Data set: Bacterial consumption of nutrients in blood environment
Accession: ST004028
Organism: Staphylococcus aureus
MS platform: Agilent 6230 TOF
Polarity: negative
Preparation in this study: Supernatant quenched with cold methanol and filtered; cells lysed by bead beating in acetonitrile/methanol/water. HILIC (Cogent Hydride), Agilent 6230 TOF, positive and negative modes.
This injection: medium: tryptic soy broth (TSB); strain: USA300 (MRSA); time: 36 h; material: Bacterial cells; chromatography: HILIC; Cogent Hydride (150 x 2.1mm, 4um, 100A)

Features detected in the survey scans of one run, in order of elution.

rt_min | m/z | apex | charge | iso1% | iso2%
1.40 | 521.184 | 1.1e4 | - | - | -
1.40 | 445.172 | 9.5e3 | - | - | -
1.40 | 536.176 | 8.6e3 | - | - | -
1.40 | 566.196 | 7.9e3 | - | - | -
1.40 | 872.310 | 6.8e3 | - | - | -
1.40 | 637.215 | 6.7e3 | - | - | -
1.40 | 616.236 | 6.2e3 | - | - | -
1.40 | 488.182 | 6.1e3 | - | - | -
1.40 | 614.208 | 5.9e3 | - | - | -
1.41 | 487.195 | 1.4e4 | - | - | -
1.43 | 348.131 | 2.6e4 | - | - | -
1.43 | 475.196 | 1.8e4 | - | - | -
1.43 | 626.171 | 1.4e4 | - | - | -
1.45 | 514.109 | 5.1e4 | - | - | -
1.45 | 515.125 | 1.4e4 | - | - | -
1.45 | 660.212 | 7.0e3 | - | - | -
1.45 | 599.193 | 6.9e3 | 3 | 98 | -
1.45 | 447.144 | 6.6e3 | - | - | -
1.45 | 441.200 | 6.2e3 | - | - | -
1.46 | 114.991 | 3.3e4 | - | - | -
1.46 | 571.496 | 1.1e4 | - | - | -
1.48 | 383.059 | 4.3e4 | - | - | -
1.48 | 339.032 | 3.7e4 | - | - | -
1.48 | 383.115 | 3.5e4 | - | - | -
1.48 | 252.989 | 2.7e4 | - | - | -
1.48 | 190.067 | 2.5e4 | - | - | -
1.48 | 589.201 | 1.2e4 | - | - | -
1.50 | 281.088 | 4.7e4 | - | - | -
1.50 | 287.987 | 4.4e4 | - | - | -
1.50 | 212.033 | 4.4e4 | - | - | -
1.50 | 254.078 | 4.2e4 | - | - | -
1.50 | 313.066 | 3.9e4 | - | - | -
1.50 | 111.014 | 3.4e4 | - | - | -
1.50 | 420.073 | 3.3e4 | - | - | -
1.50 | 385.077 | 2.1e4 | - | - | -
1.50 | 190.032 | 2.1e4 | - | - | -
1.50 | 403.075 | 1.8e4 | - | - | -
1.50 | 202.067 | 1.6e4 | - | - | -
1.50 | 251.054 | 1.3e4 | - | - | -
1.51 | 337.059 | 4.7e4 | - | - | -
